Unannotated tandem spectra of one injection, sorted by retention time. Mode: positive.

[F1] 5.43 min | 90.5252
strong (>30%): 88.0232 86.3139 79.0172 90.5270 81.5195 79.2153
medium (5-30%): 87.6488

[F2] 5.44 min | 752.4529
strong (>30%): 199.1664 744.4447 134.0900 200.1719 287.1527 233.0606 667.8838 211.0284 376.3216 181.0860 690.2202 189.0772 345.1273 300.1458 529.3716 643.8348 743.4362 415.0425 742.6979 551.4042 726.3573 749.3656 288.1520 481.2560 393.2221 609.2799 728.3571 749.8174 332.1884 437.2316 205.1044 284.1722 447.1530 702.3987 710.9827 742.4520

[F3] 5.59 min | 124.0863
strong (>30%): 124.0848 82.0192 112.0267 107.0564 107.9944 105.9343
medium (5-30%): 106.9639

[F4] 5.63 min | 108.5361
strong (>30%): 87.0041 98.0136 96.0094 77.9991

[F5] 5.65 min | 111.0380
strong (>30%): 97.0276 87.0078 88.0251 97.0130 94.0271 79.0172 96.0089 100.0123 98.0046

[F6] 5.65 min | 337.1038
strong (>30%): 337.1000 294.1249 217.1949
medium (5-30%): 211.1669 257.0654 167.0799 335.2225 273.2192 186.1093 239.2004 318.0982 302.1982 195.0553 261.0456 335.1586 190.9624

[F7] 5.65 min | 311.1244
strong (>30%): 311.1259 142.9383
medium (5-30%): 187.1195 214.1296 309.1171 283.1424 253.1378 193.1277 197.0231 309.1947 194.1180 289.1008 260.1342 134.0347 237.1051 277.1368 268.2591 266.1451

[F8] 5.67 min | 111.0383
strong (>30%): 87.0009 99.0128 100.0143 88.0221 100.0282 77.9974 108.0172 97.0247 97.0427

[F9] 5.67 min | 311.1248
strong (>30%): 311.1228 142.9381
medium (5-30%): 194.1320 221.1977 135.0747 219.2065 248.0902 141.9598 297.1535 295.1522 144.9287 265.2152 239.2005 179.0453 234.2427 305.0249 244.0674 275.2010 288.1351 279.9205 270.2798 293.2121 212.1185 267.1970 294.2138 253.8818 259.2022 193.0090
weak (<5%): 205.2410 111.9153

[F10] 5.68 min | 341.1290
strong (>30%): 341.1301 136.9213 240.2358
medium (5-30%): 114.0940 190.9549 172.9430 231.1315 94.0966 213.1418 179.2023 105.0686 257.2504 173.9431 154.9267 317.1688 239.2313 297.8907 91.0517 298.1550 254.1162 241.2001 305.2576 339.2444

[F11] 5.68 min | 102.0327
strong (>30%): 88.0249 82.0229 91.0270 79.0159 97.0466
medium (5-30%): 100.0262 79.0862

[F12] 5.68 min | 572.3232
strong (>30%): 289.1403 290.1488 307.1534 570.8232 127.0825 570.3273 149.1349 184.1808 291.1534 312.1838 351.2552 435.7424 338.1973 311.2292 120.9533 569.3146 194.0378 556.3962 167.0698
medium (5-30%): 537.3416 307.2022 171.0970 384.2102 217.1100 228.2032 165.0894 502.9752 275.0626 371.1833 419.2570 530.7401 273.1471 324.7773 388.9042 201.1069 537.0006

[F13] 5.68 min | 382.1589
strong (>30%): 341.1292 382.1588 291.0681 134.0186 359.1379 331.2181 156.1117 245.1463 172.9456 139.0872 154.0175 199.1720 232.1662 360.1029 362.4380 341.1906 364.1446 380.1219 378.1633 190.9515 342.1285 366.1411
medium (5-30%): 375.1078 97.9909 255.1123 377.1550 215.9721 320.2470 229.9392 195.9560 324.1507 261.1646 367.2260 362.1920 234.9460 185.0424

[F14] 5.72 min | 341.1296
strong (>30%): 341.1299 136.9213 323.1164 300.1870 240.2363 282.1666 253.2011 114.0876
medium (5-30%): 283.2361 210.1831 317.2302 190.9460 339.2545 292.1543 201.1463 167.0877 138.9137 172.9389 177.0240 317.7438 318.0203 154.9291 163.0802 317.1771 261.1710 310.1569 324.0110 156.9274

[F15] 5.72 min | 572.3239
strong (>30%): 289.1420 569.3089 144.0684 310.9311 179.1117 177.0849 303.0456 307.1525 134.8668 113.0601 101.0587 349.1772 187.1114 347.1724 402.1002 133.0804 243.1582 355.1480 306.1716 330.1697 115.9638 239.1420 251.9721 383.2482 122.9616 294.8755 360.6802 349.2423 482.2434 359.1829 456.8735 352.8664 570.3576 169.1937 264.1317 358.9795

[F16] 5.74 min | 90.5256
strong (>30%): 79.0181 82.5350 88.0234 79.1180

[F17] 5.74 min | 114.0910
strong (>30%): 114.0915
medium (5-30%): 98.1680

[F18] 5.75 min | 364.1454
strong (>30%): 154.9302 237.1205 302.1016 361.1486 343.1248 360.1330 309.1075 170.1103 172.9389 136.9154 245.1992 138.0272 260.1696 304.2372 231.9724 244.0798 359.1410 305.1082 362.2336 97.0387 306.1056 308.0215 149.1301 329.3178 345.2269 208.9600 264.1705 158.0800 304.2130 341.1289 364.1401
medium (5-30%): 263.2118 186.1392 342.1361 344.1640 329.2096

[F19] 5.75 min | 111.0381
strong (>30%): 87.0049 98.0026 99.0131 97.0250 109.0174 88.0179
medium (5-30%): 91.0232

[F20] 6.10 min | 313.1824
strong (>30%): 277.1338 297.2404 155.1768 243.0469 149.0573 159.1191 248.8894 85.0993 177.1618 229.1352 231.1709 268.8830 95.0846 216.0686 150.1320 153.1405 279.2426 272.0903

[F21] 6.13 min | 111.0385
strong (>30%): 97.0290 99.0117 109.0153 88.0256 105.0116 100.0322 98.9614 87.0023 102.9440

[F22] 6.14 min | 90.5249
strong (>30%): 79.0190 88.0232

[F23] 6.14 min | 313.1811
strong (>30%): 171.0137 299.0754 183.0439 107.0832 119.0842 123.1181 184.0512 131.0822 187.1086 256.2310 135.0423 149.0620 251.0105 257.1100 242.0404 280.2463 296.2014 179.1809 197.1292 91.0554 255.0962
medium (5-30%): 251.2374 237.1235 243.0497 311.3167 149.0378
weak (<5%): 81.9274

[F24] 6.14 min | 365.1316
strong (>30%): 338.7018 217.1099 151.0955 139.0354 131.9896 117.0925 266.1710 336.2841 306.1228 323.8356 336.8969 140.0665 213.0604 349.1940 251.0641 278.2101 227.1442 209.1525 329.2130
medium (5-30%): 361.3675 207.1363 348.2436

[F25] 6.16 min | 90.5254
strong (>30%): 88.0229 88.5238
medium (5-30%): 86.1145 79.0172

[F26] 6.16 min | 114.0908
strong (>30%): 114.0907
medium (5-30%): 95.0438

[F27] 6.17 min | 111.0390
strong (>30%): 88.0233 99.0158 96.0075 91.0232 86.0241 97.0289 100.0321
medium (5-30%): 109.1149 78.9942 100.0898

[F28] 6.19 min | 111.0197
strong (>30%): 97.0270 88.0229 101.0168 79.0208 105.0014

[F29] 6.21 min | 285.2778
strong (>30%): 159.1190 199.1693 97.0652 243.1398 261.9330 209.1929 267.2003 149.0791 143.0324 255.2361 262.9249 225.1921 221.1829 268.8992 124.1172 228.1401

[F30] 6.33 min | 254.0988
strong (>30%): 254.0960 172.0956 101.0967 223.1324 95.0845
medium (5-30%): 219.1740 195.9921 194.0765 180.0041 237.9354 187.1141 109.0983

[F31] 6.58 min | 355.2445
strong (>30%): 355.2429
medium (5-30%): 123.0806 239.1082 313.2030 225.0995 338.1861 161.1263 125.0557 85.0644 324.0574 349.2868 353.2025 155.1048 263.2536 327.1747 202.1710 111.0777 338.3470 351.3742 169.0928 184.0971 331.9129 326.8655 339.2837
weak (<5%): 331.1239 89.0408 299.0960 331.3952 331.2867 331.8803

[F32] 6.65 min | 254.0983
strong (>30%): 254.0965 172.0985 186.1175
medium (5-30%): 194.0793 236.9399 171.9796 157.0943 192.0794 231.9269 167.0826 97.1034 235.2416 141.0517 219.2035 236.0411 171.1750 239.1513 225.2279 238.0949 237.1052 167.1391 174.1056

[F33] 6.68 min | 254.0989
strong (>30%): 254.0992 172.0959 237.9140 189.1017 194.0820 109.0983 210.9013 187.1114
medium (5-30%): 219.8986 231.9299 125.0980 215.2015 105.0686 208.9370 217.1920 173.1390 252.1615 121.1016 244.9440 210.1398 211.1034 240.2562
weak (<5%): 224.2385

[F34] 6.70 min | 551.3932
strong (>30%): 89.0576 545.3574 551.3920 133.0861 97.0989 257.2443 232.1302 545.8576 542.8849 177.1071 543.3871 276.1533 221.1355 301.2717 534.3503 316.2149 333.1891 113.1320 364.7160 383.7855 526.9758 543.2653 189.0990 292.2393 294.2054 210.1082 249.1120 281.2624 287.1371 454.9254 332.1801 357.7763 437.2583 528.5303 142.1019 534.3917

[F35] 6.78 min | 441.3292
strong (>30%): 133.0859 210.1129 432.8141 351.1959 85.1014 144.0733 232.1253 435.2859 188.1038 327.2111 177.1079 340.2029 340.7100 437.2530
medium (5-30%): 221.1348 435.7933 367.2834 439.3229 117.0905 333.1853 186.0987 294.7086 439.2609 89.0616 166.0889 251.0487 143.1062 316.2258 289.1992 424.8031 274.1766 276.1683 131.8642 124.0907 295.6820 441.3326

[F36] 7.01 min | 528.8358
strong (>30%): 255.2314 509.4036
medium (5-30%): 526.4309 89.0584 256.2338 510.4119 133.0890 111.0455 177.1077 293.1729 313.2089 315.2945 338.2155 511.4113 347.1651 421.7966 418.1708 519.8552 525.2909 113.1299 175.0959 400.1454 520.8264 221.1358 224.0986 472.3243 518.3447 163.9496 360.2085 509.2765 366.2172 379.2426 144.0708 227.2372

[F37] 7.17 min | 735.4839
strong (>30%): 735.4863
medium (5-30%): 732.4597 731.9531 255.2298 471.1324 731.4481 708.9058 642.6142 452.3339 733.4686 274.0873 302.1947 716.4097 656.3586 142.1326 618.0450 283.2630 175.0958 732.5140 297.2869 331.9672 521.9058
weak (<5%): 228.1369 325.2788 653.4233 693.4249 729.9776 178.1074 686.1104 455.7183 664.0562 705.3218 289.7907 597.3508 679.3526 346.1877

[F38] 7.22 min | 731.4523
strong (>30%): 731.4556
medium (5-30%): 255.2252 309.2797 325.2740 343.0582 427.1972 408.8327 729.4583 727.9861 672.3961 197.1514 728.4930 483.1035 133.0835 442.1809 549.2537 478.9745 164.9156 238.1622 256.2277 364.9131 443.1721 154.0000 307.1775 506.2031 481.3529 363.0168 555.8424 729.9183 727.4820 283.2627 377.2665 428.2116 503.2421 541.2788 664.4761

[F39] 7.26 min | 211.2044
strong (>30%): 95.0872 85.1066 153.1380 99.1236 130.0880 83.0831 109.0997 127.0982 131.1096 123.1226 169.1213 145.0484 184.0891 177.1246 156.8876

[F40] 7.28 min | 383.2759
strong (>30%): 383.2747
medium (5-30%): 381.3260 232.7814 107.0689 215.1781 153.1109 186.1175 280.1067 321.3899 197.1264 377.2167 129.0554 198.0681 313.2067 200.0173 201.1661
weak (<5%): 359.2508 303.1841 179.7961 378.7510 250.2113 117.0904 239.0652 248.1590 362.1693 121.0994 289.2497 326.1867 327.2180 307.2579 381.1884 313.1117 379.8777 359.1754 177.0029 312.7917

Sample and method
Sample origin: Homo sapiens
Acquired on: maXis
Run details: treatment: personal products before study; method: C18 positive ESI, maXis Q-TOF; clinical group: healthy; time: week 0; material: skin swab, Arm
Dataset: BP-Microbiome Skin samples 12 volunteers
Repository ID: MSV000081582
